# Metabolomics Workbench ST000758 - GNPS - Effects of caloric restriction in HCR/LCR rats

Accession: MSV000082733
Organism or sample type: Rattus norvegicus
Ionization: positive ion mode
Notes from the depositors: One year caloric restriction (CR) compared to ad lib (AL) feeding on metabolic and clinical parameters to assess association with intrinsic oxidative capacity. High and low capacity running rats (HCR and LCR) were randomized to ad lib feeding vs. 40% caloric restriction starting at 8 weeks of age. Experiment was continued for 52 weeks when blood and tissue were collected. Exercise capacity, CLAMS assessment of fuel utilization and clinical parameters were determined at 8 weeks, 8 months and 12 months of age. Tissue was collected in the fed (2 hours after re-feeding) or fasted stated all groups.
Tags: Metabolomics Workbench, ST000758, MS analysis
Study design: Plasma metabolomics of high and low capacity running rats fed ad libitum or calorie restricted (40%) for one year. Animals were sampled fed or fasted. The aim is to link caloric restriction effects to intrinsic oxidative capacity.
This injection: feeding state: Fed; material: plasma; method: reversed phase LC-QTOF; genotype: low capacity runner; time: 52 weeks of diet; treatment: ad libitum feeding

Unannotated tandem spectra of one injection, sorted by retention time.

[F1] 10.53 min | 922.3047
88.1130=2 577.5224=1 578.5198=1 612.8824=1 614.8950=2 615.8958=3 616.8947=3 617.9007=2 634.8751=1 919.3294=1
922.2983=100

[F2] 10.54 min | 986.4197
88.1136=13 89.1177=1 102.1284=6 103.0849=1 103.1365=1 369.3407=1 370.3581=1 664.6361=2 675.6497=1 951.8309=2
969.8900=2 986.4133=100

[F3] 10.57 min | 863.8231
263.2368=3 313.2749=2 549.4856=3 550.4888=2 561.4849=11 562.4904=21 563.5017=48 564.5051=89 565.5157=45 566.5223=78
575.5021=35 576.5057=68 577.5172=23 578.5201=45 579.5305=3 580.5356=3 589.5177=48 590.5211=100 591.5328=5 592.5331=8
603.5312=20 604.5355=45 605.5485=6 606.5502=14 846.7627=9 861.0233=3

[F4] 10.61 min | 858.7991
239.2362=11 265.2538=6 313.2761=9 313.2965=3 339.2997=3 369.3575=9 370.3625=3 430.3705=2 521.4468=2 549.4878=20
549.5160=2 551.5015=93 551.9824=2 552.5943=3 557.4821=3 559.5099=35 561.5233=86 563.5402=20 564.4465=2 575.6473=5
575.7012=2 577.5156=100 579.0837=6 579.5122=3 579.5302=14 585.5222=6 587.5341=6 599.4981=13 601.5152=6 605.5457=14
841.6920=3 841.7621=36 850.7873=9

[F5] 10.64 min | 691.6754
135.1178=3 147.1176=4 161.1332=4 175.1487=2 243.2114=3 369.3520=92 370.3556=100 674.5933=4

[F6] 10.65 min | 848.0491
369.3512=9 547.4522=6 548.4764=35 548.5161=12 549.4830=43 549.5269=49 550.4868=52 550.5265=18 550.5450=26 551.5049=34
552.5150=38 573.4863=29 574.4908=52 574.5295=18 575.4993=100 576.5067=9 576.5206=64 577.5280=30 578.5306=9 601.5125=12
602.5255=59 760.5914=10 830.7702=32

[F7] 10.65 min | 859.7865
184.0668=4 239.2436=3 265.2574=7 313.2844=4 369.3545=6 370.3570=3 529.4959=5 559.5032=8 560.5129=8 561.5283=8
562.5071=8 562.5305=23 564.5564=17 575.4788=3 575.5032=16 577.5180=100 579.5369=22 602.5007=3 603.5387=96 758.5843=9
794.5588=3 842.7242=8 842.7692=6

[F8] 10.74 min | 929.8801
263.2373=3 573.4886=3 574.4902=5 577.5192=7 578.5219=10 580.5344=3 599.5012=11 600.5042=21 601.5172=41 602.5212=74
603.5333=10 604.5358=17 605.5485=7 606.5518=11 627.5311=9 628.5362=20 629.5488=48 630.5518=99 631.5632=51 632.5677=100
633.5807=6 634.5840=11 655.5638=8 656.5663=19 658.5829=3 894.7955=8 912.8065=60 926.8364=4

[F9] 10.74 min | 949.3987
88.1126=2 102.1293=2 601.5378=1 602.5200=2 612.8846=13 612.9390=1 613.8945=11 629.5599=1 630.5562=3 631.5555=1
632.5613=3 643.9395=2 644.9430=23 645.9457=15 646.9474=2 656.5858=1 829.6834=1 829.7098=1 830.6987=1 830.7251=3
889.5881=1 912.8195=1 946.3192=1 949.3983=100

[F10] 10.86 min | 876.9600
265.2527=2 551.5117=8 575.5055=14 576.5355=5 577.5185=100 578.5525=4 579.5347=29 602.5206=3 603.5342=57 859.7650=4

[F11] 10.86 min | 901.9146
576.4910=9 577.5250=4 578.5369=31 580.5343=17 599.4980=17 600.5027=26 601.5162=100 602.5151=84 602.5844=9 603.5288=43
604.5272=20 604.5433=75 604.5750=3 605.5502=14 627.5394=5 628.5580=16 814.6802=5 883.7396=40 883.7745=80 883.8005=11
884.7703=15 884.8024=41

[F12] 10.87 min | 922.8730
59.0622=1 74.0977=2 88.1136=11 515.4154=1 577.5323=2 603.5254=1 606.5411=1 622.5889=1 887.7316=2 904.8219=1
920.0391=1 922.8716=100

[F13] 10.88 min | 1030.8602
182.1875=5 369.3546=9 391.2814=4 416.3715=3 423.3836=3 580.5339=3 601.5160=4 605.5494=12 617.5093=7 619.5315=9
645.5521=6 647.4964=20 685.6105=100 709.6091=8 709.6449=5 715.6547=8 717.6711=12 729.6343=5 733.6099=15 866.8093=3
868.8235=7 871.7654=7 872.7836=33 970.7405=9 995.8985=5 1013.8545=20 1013.9056=23

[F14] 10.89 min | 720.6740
147.1194=3 161.1339=2 244.2135=3 288.2825=2 369.3495=4 397.3827=32 398.3843=100 399.3887=63 579.5372=4 703.6282=3

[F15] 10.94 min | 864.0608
536.5195=4 561.5231=8 562.5275=19 563.5371=62 564.5424=100 565.5505=19 566.5579=45 575.5181=3 577.5204=5 578.5213=6
589.5566=13 590.5530=25 603.5201=9 604.5358=15 762.5872=3 828.8287=2 846.7938=23

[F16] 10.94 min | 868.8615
579.5333=43 580.5358=96 581.5383=100 866.0220=3

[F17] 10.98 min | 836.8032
369.3484=2 535.5107=7 537.5201=79 551.5008=5 563.5378=100 565.5562=4 577.5162=17 819.7720=15 836.8047=62

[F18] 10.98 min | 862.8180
535.5029=2 561.5236=27 563.5386=78 565.5532=82 575.5058=5 577.5146=5 589.5541=35 603.5345=14 845.7945=18 862.8174=100

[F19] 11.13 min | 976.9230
88.1136=10 369.3492=1 941.6051=1 941.9731=1 959.7134=1 976.9161=100

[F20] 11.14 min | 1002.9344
88.1134=11 369.3482=1 942.8459=1 990.8426=2 990.8790=1 999.7065=1 999.7833=1 1002.9364=100

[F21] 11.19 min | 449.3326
59.0636=69 88.1158=6 102.1307=9 102.1410=3 449.3359=100

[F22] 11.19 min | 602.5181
88.1142=41 602.5224=100

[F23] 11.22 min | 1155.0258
369.3552=7 415.3553=4 416.3584=5 417.3652=5 431.3515=2 431.3723=2 573.4796=5 575.5037=11 577.5188=9 599.5081=5
601.5193=22 603.5264=2 725.5342=3 853.7334=3 855.7118=3 855.7476=23 857.7530=20 859.7848=5 881.7548=14 948.7762=2
987.7385=3 987.7672=2 1005.7155=2 1005.7603=3 1059.7537=3 1059.7867=3 1077.7346=3 1077.7794=6 1089.7849=6 1090.8168=2
1094.8588=2 1119.8438=4 1119.8849=2 1137.8876=2 1138.0137=2 1155.0176=100

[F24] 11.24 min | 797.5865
135.1219=6 184.0675=5 243.2100=7 257.2225=3 369.3480=100 552.5109=34 737.4280=15 737.5696=76 737.5930=10 755.5356=5
755.5596=7 755.5900=15

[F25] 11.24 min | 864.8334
563.5389=38 565.5514=100 577.5159=22 579.5231=3 591.5681=77 593.5836=5 605.5516=7 619.5948=3 847.8046=25 864.8358=98

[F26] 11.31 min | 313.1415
77.0382=9 88.1100=5 91.0567=100 149.0231=96 205.0851=26 226.9787=4 296.1946=28 313.1399=80

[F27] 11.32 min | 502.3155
88.1146=31 88.9320=1 121.1039=1 165.0869=1 369.3513=19 485.3260=2 485.3430=6 502.3145=100

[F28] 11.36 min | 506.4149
88.1140=24 102.1287=13 116.1449=100 471.2877=4 489.4053=3 506.4210=19

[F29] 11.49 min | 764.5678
88.1142=2 102.1296=13 184.0796=1 185.0800=2 579.5308=22 764.5707=100

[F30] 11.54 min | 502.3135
88.1136=46 102.1293=1 165.0886=2 195.1236=1 341.3046=2 359.2129=3 369.3564=14 467.3567=4 467.3765=1 467.4101=4
485.3356=3 485.3993=1 502.3154=100

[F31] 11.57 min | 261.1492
54.9860=2 88.1138=6 95.0865=3 98.9760=100 99.9742=19 116.9870=5 139.9999=20 140.9858=7 141.0054=31 158.9966=40
159.0344=19 159.9702=8 159.9934=17 160.0157=6 160.0301=9 177.0104=7 201.0042=6 201.0233=20 201.0590=20

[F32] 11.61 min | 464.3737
74.0986=69 88.1139=13 149.0246=9 165.0946=13 223.0641=21 343.0082=14 429.0886=42 447.1143=43 447.3517=11 464.3698=100

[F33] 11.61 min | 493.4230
60.0816=2 102.1286=100 103.1317=22

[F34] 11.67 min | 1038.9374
203.1803=1 287.2413=1 341.3105=1 369.3515=1 453.4370=1 599.5367=1 625.5247=2 627.5292=1 653.5447=1 691.6635=1
717.6739=16 737.6440=2 739.6600=2 765.6604=1 985.7230=1 1003.7376=1 1019.8871=5 1019.9197=2 1019.9453=1 1021.8535=1
1021.9153=4 1021.9588=1 1022.0052=1 1038.9325=100

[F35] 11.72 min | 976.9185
563.4965=1 565.5173=2 577.5143=11 579.5269=1 591.5330=4 593.5469=2 605.5461=9 633.5790=1 647.5975=1 649.6078=5
661.6080=1 675.6257=7 677.6397=20 689.6415=5 691.6558=1 703.6558=17 717.6733=2 976.9222=100

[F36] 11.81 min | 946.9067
369.3539=2 535.5040=2 563.5386=12 577.5176=11 591.5754=5 605.5424=4 619.6008=9 645.6152=14 647.6312=82 649.6469=12
673.6504=67 675.6595=4 689.6389=3 929.8837=18 929.9513=3 946.9092=100

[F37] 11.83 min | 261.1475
56.9641=5 89.1177=3 92.0579=3 97.9916=4 98.9770=100 99.9794=11 99.9870=5 101.0160=4 103.1323=3 113.0630=5
114.0655=3 116.9811=7 140.0019=12 141.0054=11 141.0397=8 158.9969=20 159.0340=16 159.0479=4 159.9675=14 159.9965=11
160.0121=3 160.0334=16 177.0433=12 178.0115=11 178.0434=13 180.9756=4 201.0008=6 201.0262=10 201.0581=15 201.0717=6
201.0953=4 226.1808=3 242.9704=5 244.1322=3 244.1510=5 261.1496=11

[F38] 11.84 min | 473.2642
59.0624=8 88.1129=4 102.1311=7 301.1419=7 377.1706=3 413.2667=100 415.2764=6 455.3120=4 473.2638=51

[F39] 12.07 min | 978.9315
537.4833=1 551.4981=2 565.5164=5 579.5319=14 593.5482=4 607.5646=4 621.5766=1 635.5955=1 649.6103=2 663.6276=2
677.6418=20 691.6578=5 705.6731=22 719.6887=2 733.7042=1 943.7971=1 961.8083=1 978.9362=100

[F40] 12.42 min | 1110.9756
295.2284=2 369.3510=22 429.3715=19 663.5680=5 1075.9357=19 1093.9454=78 1110.9683=100
